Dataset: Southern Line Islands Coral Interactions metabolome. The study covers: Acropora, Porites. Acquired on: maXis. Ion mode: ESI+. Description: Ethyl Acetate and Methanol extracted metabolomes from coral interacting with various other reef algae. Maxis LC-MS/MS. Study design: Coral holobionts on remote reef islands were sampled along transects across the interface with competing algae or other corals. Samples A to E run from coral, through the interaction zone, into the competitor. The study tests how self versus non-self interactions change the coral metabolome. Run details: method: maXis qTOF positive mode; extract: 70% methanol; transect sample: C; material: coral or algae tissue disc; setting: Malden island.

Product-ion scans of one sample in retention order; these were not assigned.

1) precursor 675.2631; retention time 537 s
127.0758[368],133.0945[336],135.0442[464],171.1095[392],175.1346[352],206.0980[360],213.0070[392],226.9507[352],234.1218[352],235.0974[328],235.1768[336],270.9917[344],277.1070[336],277.1761[424],307.1459[424],321.2430[400],327.1850[440],336.1051[528],378.0226[344],399.4590[368],450.4279[376],460.3583[336],512.2016[376],587.2582[1000],588.2567[608],643.2440[536],644.3097[384],673.5074[592]

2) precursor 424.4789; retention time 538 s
107.0918[528],111.0431[483],120.9926[438],121.1020[472],123.1173[1000],137.1316[449],151.0787[562],165.1303[438],167.0978[472],173.1307[483],181.0873[483],186.9923[483],189.0146[596],220.9267[494],236.9904[562],242.2817[573],250.1129[573],270.3140[427],293.1300[438],295.1542[528],295.1816[472],331.2177[730],339.1848[438],351.1879[607],381.4242[449],385.1924[618],421.2231[640],422.2596[483]

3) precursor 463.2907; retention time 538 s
90.9818[674],135.1183[547],147.1077[605],163.1464[535],165.0966[488],181.0953[535],221.1178[511],223.1320[488],228.2360[547],233.1119[721],236.0235[500],251.1464[686],253.1945[500],271.0901[477],303.1581[570],319.1881[477],345.1972[523],373.2393[547],383.3391[535],389.2068[511],399.3717[535],402.2966[511],434.2619[558],461.1873[488],461.2255[488],461.2817[1000],461.3259[709],461.3565[756]

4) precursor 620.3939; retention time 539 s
166.0908[782],200.1637[333],226.9508[590],233.0785[295],237.0701[269],239.1432[391],262.2496[256],263.1142[340],265.1488[301],267.1555[321],277.1966[289],291.2214[269],293.1733[269],305.1768[289],391.2958[340],402.9516[314],481.2512[295],485.3599[263],492.4079[269],525.4396[314],553.8731[295],558.5108[519],606.4902[276],617.4397[1000],617.5197[327],617.5790[269],618.4615[577],618.5215[308]

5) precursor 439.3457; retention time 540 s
108.0496[354],132.9866[425],139.1105[372],162.0296[425],165.0842[327],179.0706[469],191.1788[327],193.0813[442],199.1428[469],201.2295[389],220.9334[478],222.1192[460],231.2013[407],248.0051[451],270.1437[389],294.1940[354],296.8183[460],307.1947[469],313.2172[425],323.2510[372],331.3094[336],340.1824[336],371.1588[531],388.3268[336],399.2244[345],402.3084[336],436.4890[549],437.2248[1000]

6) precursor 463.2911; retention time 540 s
107.0917[552],127.0409[542],135.1182[458],137.0663[510],154.1522[479],159.0639[521],164.0322[510],173.1306[458],183.0989[448],185.0405[458],191.9290[510],195.1187[615],207.0936[448],221.1147[448],245.0830[510],251.1211[781],267.1052[479],307.1414[479],356.2750[500],373.3123[479],379.2736[490],393.3366[490],410.3809[458],417.3128[802],427.2763[469],461.2773[844],461.3207[729],461.3616[1000]

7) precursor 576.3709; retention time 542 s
123.0548[719],133.0876[685],151.1093[674],155.1100[607],177.1125[528],210.1177[786],232.1222[562],277.1335[584],291.1906[607],301.9185[562],303.0851[539],307.1877[629],333.2722[573],335.2227[528],393.2221[539],424.3027[753],458.3789[573],513.4501[663],517.4221[663],541.4134[596],565.8962[573],573.2654[596],573.4404[978],573.4839[1000],574.3334[910],574.3984[562],574.4581[719],574.6275[562]

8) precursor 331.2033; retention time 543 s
123.0415[1000],123.1210[712],152.1152[692],157.0644[808],163.0776[942],194.0912[462],234.0791[519],258.8855[692],263.1236[577],273.1485[712],275.1225[212],287.1561[615],290.2166[481],299.1339[462],329.1562[692]

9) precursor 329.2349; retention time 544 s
51.9057[528],77.8735[113],111.0639[868],123.0767[849],129.0905[1000],134.9885[604],135.9824[283],136.1171[472],151.0711[623],163.1487[585],168.0070[792],177.1632[604],184.1154[642],201.1333[698],205.1273[660],221.0523[736],243.0833[434],254.8214[792],258.1525[755],263.1234[566],274.2184[755],293.1329[755]

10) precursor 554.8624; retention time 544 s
127.0767[913],153.0493[608],172.1053[565],173.9353[783],205.1901[638],209.0427[594],210.1203[739],213.1752[565],217.1076[739],228.1304[565],294.9315[884],311.1701[594],331.1496[696],352.3482[667],352.9014[594],355.2647[579],423.3024[638],442.4748[623],443.2707[797],492.1795[623],503.3342[579],541.9269[652],551.7102[710],552.3414[608],553.0341[928],553.2413[667],553.2977[594],553.3535[1000]

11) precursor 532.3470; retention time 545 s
166.0905[344],200.9667[336],206.2005[366],233.1206[366],235.1294[680],237.1101[359],237.1472[603],247.1658[336],263.1279[519],267.1876[351],269.0322[389],281.1378[718],294.1765[443],321.1767[420],351.2618[344],371.3568[336],406.2859[374],440.7097[336],445.3666[786],462.2172[366],469.3575[366],471.3213[359],473.3363[336],529.4137[1000],529.6078[344],530.3491[504],530.3688[428],530.5303[512]

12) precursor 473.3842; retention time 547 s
116.0518[486],133.1082[479],136.1194[303],143.0941[331],148.0941[380],153.0530[310],165.0891[303],171.0721[345],172.1148[606],187.1500[366],191.1080[416],192.1191[479],253.0629[317],265.1031[324],267.1194[338],268.0245[324],295.1094[303],301.1406[465],343.2027[465],348.8415[373],361.1857[648],363.2133[394],373.3158[373],403.3170[317],417.3692[500],418.2155[542],458.3402[331],471.3763[1000]

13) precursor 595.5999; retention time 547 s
100.0617[113],137.1316[109],139.1526[113],145.0962[104],170.1682[111],195.1380[97],226.9492[178],242.9375[129],251.1240[118],265.1064[118],270.2874[97],279.1149[115],281.1437[109],287.0919[113],298.3142[1000],299.3150[182],311.2254[109],338.1624[102],372.8506[104],375.2912[104],414.0538[113],459.2036[134],465.2735[139],467.2204[109],529.4158[104],579.3746[109],579.5040[99],579.5710[104]

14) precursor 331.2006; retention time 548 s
95.0821[547],113.0592[641],116.9524[719],123.1210[750],161.1289[672],195.0991[281],209.0803[750],212.1537[94],217.0902[500],242.1626[1000],260.2419[563],266.0049[547],267.1293[578],283.1497[547],298.0745[172],313.3122[406],314.1477[469],323.2258[719],323.3368[141],327.3253[672]

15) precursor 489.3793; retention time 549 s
175.0713[129],179.0759[114],199.0949[135],243.2852[127],247.1750[127],248.1241[127],251.2377[147],275.1951[114],291.1578[267],305.1352[246],321.1751[119],333.2357[114],361.1938[1000],362.1994[373],367.0585[124],375.3222[162],377.1908[185],399.3370[117],405.1877[127],417.2530[287],418.2574[129],419.1891[127],431.3488[211],463.2966[127],473.3151[150],486.4979[170],487.3729[365],487.5222[175]

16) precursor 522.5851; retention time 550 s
113.0995[713],123.0879[1000],128.8555[617],130.8855[672],153.1258[672],178.0917[658],183.1042[726],197.0947[754],213.1637[850],215.1473[658],227.2055[781],231.0498[672],242.2773[644],270.3104[644],282.3197[740],290.1623[672],293.1787[630],347.1781[658],365.2532[630],393.1904[630],432.3267[617],457.3693[617],465.5262[658],514.6954[726],519.2889[644],519.4281[781],520.4017[713],520.5931[658]

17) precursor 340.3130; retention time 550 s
95.0918[350],100.0776[378],112.9577[287],121.0976[287],122.1006[329],123.1166[266],130.0739[287],133.9799[252],135.0811[657],144.1174[315],151.1446[406],163.1437[315],164.0729[301],182.0929[280],186.1819[245],211.1286[329],215.0247[273],243.2138[266],254.2818[713],256.2661[273],257.2867[238],270.2875[336],282.1625[252],298.3098[1000],299.3109[350],300.3192[482],322.3497[322],338.3419[455]

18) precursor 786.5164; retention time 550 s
158.1339[452],177.1156[505],179.1105[602],186.1304[613],195.8003[516],210.1147[473],226.9577[495],265.1777[645],302.2132[527],302.2816[484],311.1242[473],312.2632[462],331.7223[581],333.1772[452],393.2061[452],405.2278[624],465.2393[452],469.4000[462],475.3020[484],495.2962[1000],496.3064[484],562.8792[473],583.8917[473],608.4322[516],783.1855[505],783.5922[495],784.1915[677],786.5156[591]

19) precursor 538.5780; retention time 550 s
123.1166[42],495.2987[1000],495.3525[61],496.3002[407],497.2975[76],536.5808[81],536.6019[106]

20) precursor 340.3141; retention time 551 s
109.1010[331],133.0991[293],135.1205[268],147.1052[236],149.1302[287],170.0749[280],181.0872[217],181.1595[236],185.0459[248],193.1192[159],209.0775[287],211.0854[268],225.0775[223],228.2298[217],242.9253[344],244.2020[204],254.2874[529],255.2890[236],281.0938[191],296.3281[210],298.3040[1000],298.3401[268],299.3140[312],311.1704[318],311.3214[229],333.2395[210],336.1599[274],338.3438[223]

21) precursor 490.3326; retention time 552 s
121.0616[82],158.9610[79],193.0830[79],249.0718[82],291.2246[89],295.0925[79],305.1263[109],317.1536[76],319.2697[87],334.2758[79],349.2508[86],361.1919[1000],362.1970[309],370.1310[82],377.2953[86],402.3443[76],415.3557[84],417.2552[534],418.2583[131],425.3242[81],429.3729[149],441.2285[101],471.3514[121],473.3215[112],487.3739[96],487.5132[86],488.2973[144],488.3763[116]

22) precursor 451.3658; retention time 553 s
95.0938[542],98.9836[554],109.1010[578],123.0392[542],125.0744[698],128.0795[602],163.1133[470],171.0002[518],183.1743[470],194.0248[494],194.1939[530],207.0706[590],239.0938[542],245.1266[554],261.1065[554],263.1980[494],277.1765[976],287.2000[530],297.1819[470],329.2150[494],331.0884[494],331.2659[843],341.2310[867],359.2447[458],413.2708[530],413.3254[494],448.2961[759],449.2774[1000]

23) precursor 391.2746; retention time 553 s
105.0684[132],109.1052[155],123.9617[132],140.9807[119],141.0516[119],145.1059[152],149.0240[650],176.0736[165],190.0612[122],191.0668[158],193.0805[129],231.8433[142],261.1161[188],275.1556[158],279.1584[125],279.2481[149],291.1397[132],299.2063[129],305.1330[132],305.1990[149],325.2796[165],333.1705[271],333.2010[284],373.1891[129],389.2021[165],389.2496[1000],389.3062[168],391.2773[406]

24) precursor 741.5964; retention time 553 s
109.1031[326],116.0737[356],167.1183[356],184.0731[1000],215.1415[447],258.2807[379],265.1908[424],309.0814[341],324.1427[356],328.9659[364],335.1425[402],359.0303[439],380.3206[333],381.3152[333],392.1335[341],396.2988[439],415.0551[364],416.0898[333],427.2597[333],438.5027[545],453.8560[348],475.3483[462],495.3025[356],539.3590[333],617.8804[379],737.5081[432],738.5167[394],739.4454[447]

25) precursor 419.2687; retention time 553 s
93.0687[468],135.0835[458],135.1179[436],140.1476[468],163.1107[436],169.1184[489],216.1821[489],217.0434[458],231.1316[479],260.1554[426],263.1269[479],287.1528[436],287.2000[404],292.8947[500],303.1891[447],307.1424[426],312.2739[426],320.1559[415],333.2686[447],347.2562[521],359.2038[553],363.2742[564],375.2915[468],401.2751[415],417.2585[862],417.2915[713],417.3549[638],419.2749[1000]

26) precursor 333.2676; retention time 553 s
100.9597[315],107.0814[228],109.1010[215],123.0769[315],135.1113[362],143.0728[221],147.0786[262],149.1081[295],154.0607[248],163.1488[315],179.0360[315],189.0199[255],191.0503[228],193.0529[289],193.0777[309],205.2388[335],213.1609[208],233.1167[342],240.2661[262],240.9223[295],253.1754[309],255.1586[262],273.1420[255],273.1749[315],274.1034[221],289.2173[215],292.3057[269],331.2074[1000]

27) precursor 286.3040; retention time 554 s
97.1055[254],99.1044[611],107.0938[318],124.0859[397],124.9766[198],129.0613[310],139.0237[246],143.0347[302],145.0988[357],150.0993[357],161.1265[429],182.1145[341],184.8889[238],190.1519[214],191.1357[349],198.1217[302],224.1380[254],226.1180[254],240.1754[214],245.1673[222],266.1512[310],284.2971[1000],284.3299[294]

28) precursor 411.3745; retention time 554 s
107.0858[114],107.9689[142],109.1043[1000],111.0808[154],123.0438[262],140.9595[122],149.1400[122],163.1464[120],175.1426[108],181.0203[134],181.0846[125],189.0118[128],193.0779[120],197.1564[103],205.1676[131],225.0508[105],237.0394[142],252.8937[103],261.1484[111],267.2629[131],293.1913[111],302.1400[131],318.2961[114],345.1639[103],352.2106[125],354.1969[105],392.2073[137],409.2448[120]

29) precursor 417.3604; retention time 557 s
97.0643[636],130.0467[636],137.0990[493],161.1315[597],193.0834[688],195.1326[597],207.1394[532],215.0278[506],221.0484[559],224.8179[559],225.1702[688],256.1644[545],263.0851[545],279.1186[532],295.1439[520],301.1686[571],303.2342[624],333.2737[506],335.2191[532],341.1560[532],361.2303[559],361.3082[520],381.1288[649],403.2473[922],415.2434[818],415.2722[1000],415.2953[610],415.3440[571]

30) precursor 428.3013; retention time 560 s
67.9868[571],107.0876[586],109.1006[729],109.1301[557],110.1012[543],111.0808[543],123.0402[557],130.1557[628],145.1443[600],157.0919[628],158.9631[1000],159.1141[600],167.0977[557],168.1078[757],211.1027[543],223.0710[743],226.9546[628],237.1067[557],243.0773[543],251.1242[671],295.1507[571],313.1784[671],347.2858[543],355.1826[643],367.1807[643],385.2820[600],397.2542[628],425.2216[700]

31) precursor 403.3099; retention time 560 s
125.0255[288],151.1545[274],165.0647[274],165.1302[301],166.0599[390],182.1145[377],195.1131[288],231.0802[294],234.1949[281],255.1205[274],266.1057[301],271.1391[294],283.2606[294],286.1654[288],303.1752[349],319.1595[349],333.1995[288],335.2263[431],345.2488[671],347.2650[322],359.1661[301],374.1626[301],383.2882[281],387.2810[281],401.1953[301],401.2714[493],401.3045[514],403.3124[1000]

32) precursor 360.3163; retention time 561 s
109.0990[620],119.0845[607],122.0919[607],132.9614[519],148.0482[607],155.0679[506],158.9630[544],158.9836[658],163.1082[532],168.9606[506],177.1105[583],189.1530[583],198.1532[620],202.1256[544],216.1588[583],217.1871[557],223.0547[494],233.1197[823],234.1196[570],255.1683[532],273.1454[532],280.0871[722],291.1568[557],301.2066[532],302.2853[1000],303.2377[519],331.1936[494],358.3331[544]

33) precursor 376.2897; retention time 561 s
69.9221[468],110.1013[430],137.0966[570],150.0871[544],151.0909[519],173.1281[481],179.1799[494],191.0614[658],193.0918[456],198.7919[532],202.8053[633],207.1689[861],260.1362[519],263.0883[570],263.1291[506],271.1687[646],279.1485[456],289.0989[544],290.1422[468],303.1407[570],314.2150[583],318.1612[570],319.2343[633],358.3256[544],359.2455[456],374.2162[468],374.2513[557],374.3836[1000]

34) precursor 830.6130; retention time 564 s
119.9308[414],163.1107[485],184.0766[1000],215.1473[465],223.2091[566],257.0410[495],323.2115[455],345.1599[475],367.1730[535],368.3563[485],409.2162[515],419.3277[434],421.9035[657],422.8893[434],424.8973[505],430.0948[657],443.2627[434],492.3743[424],498.4035[545],505.4489[475],508.3707[515],510.5578[808],591.3994[586],601.4643[434],722.7541[424],764.4222[445],826.5598[566],827.9877[465]

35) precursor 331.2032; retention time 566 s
88.0611[551],109.0657[594],110.8900[348],125.0566[783],134.9979[493],141.0941[391],152.1545[565],157.1069[855],177.0468[667],189.0145[667],215.1211[275],217.0903[507],233.1149[638],261.0679[507],271.1260[449],288.2669[449],329.1392[1000],329.1934[464]

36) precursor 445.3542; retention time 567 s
59.9024[776],107.0979[597],123.0393[657],125.0989[687],129.0928[627],137.0013[612],151.0688[672],161.0607[597],177.0918[732],189.0883[716],217.1254[776],218.1208[716],247.1626[791],279.1949[821],301.1857[597],308.1687[836],317.1677[612],335.8387[657],342.0125[657],345.1765[866],361.0394[746],371.2499[582],377.0440[642],387.2144[612],415.2254[821],430.4995[672],443.2669[1000],443.3537[716]

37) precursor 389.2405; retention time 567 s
104.9358[291],105.0745[340],121.0538[383],123.1188[298],130.9767[326],149.0221[1000],151.0272[383],162.0879[255],166.0804[291],177.0896[255],184.8866[319],184.9727[319],193.1884[269],197.0780[291],259.1483[262],261.1451[262],271.1325[340],271.1555[284],275.1225[305],284.2863[269],285.2604[326],299.0601[319],321.1681[305],331.1564[305],373.2007[312],387.2172[425],387.2279[305],387.2822[369]

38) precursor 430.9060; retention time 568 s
130.1556[197],147.1124[211],158.9632[1000],165.0355[229],181.0309[233],206.0579[197],217.1576[211],219.0742[202],220.8838[233],226.9523[713],232.1767[229],235.1339[193],236.1207[224],253.2006[202],263.1253[220],275.1620[211],285.0687[220],287.1156[202],289.2408[220],294.1802[211],329.1499[193],331.2947[202],365.2038[206],411.3812[224],429.2129[202],429.2610[713],429.2910[816],429.3582[448]

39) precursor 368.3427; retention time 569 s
113.0783[678],123.0393[559],123.1011[814],131.0062[746],137.0243[915],137.0522[508],137.0942[831],140.9191[542],151.1079[661],159.1190[712],163.0725[542],166.9202[1000],184.8833[729],194.0885[559],206.1207[610],221.1146[492],223.0901[627],237.1035[644],256.1610[610],260.1328[508],265.1356[678],267.0024[627],271.9491[508],293.1706[627],324.3277[797],338.3492[661],338.3748[525],368.3409[729]

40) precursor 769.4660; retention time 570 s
184.0715[1000],185.0759[476],186.0815[259],214.9868[282],215.1035[259],216.9230[259],226.9515[794],235.1270[647],317.2031[271],325.2184[265],335.1861[259],362.9279[536],375.2489[271],393.2654[318],430.9113[630],431.7682[259],449.6930[259],487.3371[606],491.2676[271],498.8879[294],519.2884[294],533.4244[271],541.8068[265],587.4755[300],591.0314[335],703.5399[341],767.3521[353],767.5432[329]

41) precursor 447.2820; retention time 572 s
106.9517[351],107.0841[297],107.9686[304],109.0948[318],121.1020[331],123.0416[263],133.0991[304],153.0693[304],161.1366[284],174.1404[263],181.0846[263],186.8835[284],198.0433[263],249.1034[277],267.7740[263],273.1783[331],278.1849[290],319.1830[331],335.2337[284],341.1965[344],347.1339[318],371.2194[270],389.2028[371],391.2277[290],431.2765[493],445.2784[1000],445.3264[1000],445.3676[932]

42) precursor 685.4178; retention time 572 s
133.0899[534],141.1273[614],141.1651[557],161.0103[511],186.1251[614],209.1639[625],233.1241[523],242.1876[557],243.9471[580],261.1484[500],294.1463[534],321.2931[568],347.1932[704],372.1787[568],374.1396[557],416.2605[511],419.3157[500],430.9193[511],443.3443[648],448.3016[511],486.4171[546],524.2950[580],541.4813[1000],547.2554[523],682.4775[682],682.7897[534],683.3954[648],683.4580[523]

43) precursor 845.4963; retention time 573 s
137.0524[175],186.1224[157],193.0059[124],226.9552[214],293.1334[130],294.9388[130],377.3342[139],393.1907[130],401.3032[136],441.2622[148],449.3811[127],452.3225[157],455.3458[142],482.5341[178],487.4185[127],488.8713[148],505.8754[127],510.5619[1000],511.5587[166],518.4945[130],537.5903[130],543.2859[139],623.2654[127],642.1544[127],807.9993[474],809.4883[145],843.5692[281],843.6309[142]

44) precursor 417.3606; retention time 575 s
123.0790[483],126.0981[448],138.0981[563],151.0394[517],151.1470[506],154.0458[506],160.1097[529],202.0971[529],205.1246[506],217.0755[563],223.1049[563],226.9505[529],245.1171[655],248.2244[506],251.1146[517],253.1372[552],265.0999[586],273.1353[471],291.1633[529],293.1445[655],321.2000[471],329.1968[448],347.2708[506],357.2823[540],402.3281[494],415.2863[770],415.3514[943],417.3611[1000]

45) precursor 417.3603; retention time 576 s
123.0414[734],123.1186[398],138.0676[416],141.1247[451],158.9658[469],172.1210[407],173.0178[434],176.1341[407],193.0815[1000],199.0953[451],211.8029[372],216.9259[381],219.1448[513],233.1146[442],262.0881[398],279.1647[372],293.1218[398],293.1909[381],301.1578[354],302.1776[354],347.1891[407],349.2069[469],357.1454[442],361.2195[398],385.1918[416],388.2095[398],401.3018[381],417.3656[690]

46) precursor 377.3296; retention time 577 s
111.0010[506],120.9880[493],135.1112[545],163.0699[584],176.0919[480],177.0864[493],191.9757[532],194.0884[519],195.0963[493],202.0801[468],203.0971[519],214.7883[480],216.0269[480],221.1086[468],224.0037[545],247.1343[480],251.1713[662],252.1312[519],261.1931[506],273.1517[610],273.1747[442],276.1203[558],317.2101[1000],318.1999[532],319.1913[597],335.2169[558],345.1857[688],375.2528[974]

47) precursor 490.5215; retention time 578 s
105.0704[315],109.1030[258],112.0541[270],117.0880[308],121.1282[302],158.9709[270],159.1190[302],181.0817[289],189.0910[346],192.0777[258],211.0881[277],220.9370[270],249.0749[252],257.1175[339],291.2296[277],317.2065[283],366.9021[365],402.4279[308],416.3250[308],417.2636[277],432.3390[258],445.2972[289],474.4848[302],475.4044[295],487.2911[258],487.4097[937],488.3024[390],488.4159[1000]

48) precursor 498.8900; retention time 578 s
109.1030[111],112.1173[111],113.0592[109],124.0503[116],133.1013[118],158.9595[201],179.0998[113],181.0871[132],226.9520[1000],251.1689[104],255.2316[107],260.9166[127],261.1095[118],270.3202[111],335.0366[123],362.9303[107],433.2848[116],443.3403[137],448.3306[118],477.3984[111],478.5429[109],495.5299[204],495.5768[109],496.2396[183],496.3384[296],496.5373[139],496.8152[188],497.3137[141]

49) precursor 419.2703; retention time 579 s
135.0835[159],154.0533[156],163.0726[159],171.0730[203],174.0484[163],199.0893[159],233.0814[174],246.1029[159],261.1451[163],283.2637[170],291.2280[177],293.1673[177],322.2018[170],333.2031[174],335.1935[207],349.1838[246],358.3480[196],359.1992[170],359.2603[152],360.1777[159],361.2702[163],365.8775[170],401.3093[185],417.2632[167],417.2799[159],417.2971[388],417.3694[163],419.2700[1000]

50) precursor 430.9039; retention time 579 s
44.9582[395],129.1019[422],147.0062[459],155.1100[404],158.9635[1000],165.0483[413],169.1287[404],178.0626[367],181.1568[514],214.1734[376],219.1008[358],226.9513[707],259.1290[404],261.1369[367],303.1128[358],315.2000[404],319.2128[449],331.2260[367],341.2331[413],345.2894[395],363.2211[449],363.2856[358],365.2039[395],373.2391[395],375.2452[468],375.2722[523],388.3706[468],389.1987[385]

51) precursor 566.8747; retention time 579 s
99.0806[163],111.0451[184],112.0794[177],119.0909[197],123.0459[184],123.1188[170],129.0974[170],153.0544[170],156.1802[170],159.9663[156],169.0847[184],181.0874[163],185.1325[320],223.0842[177],226.9494[1000],255.1173[173],273.0663[173],285.2839[156],398.2267[163],448.2508[156],452.4958[160],480.2558[208],520.5820[646],521.5815[326],563.3832[483],564.2850[156],564.3801[340],565.3436[211]
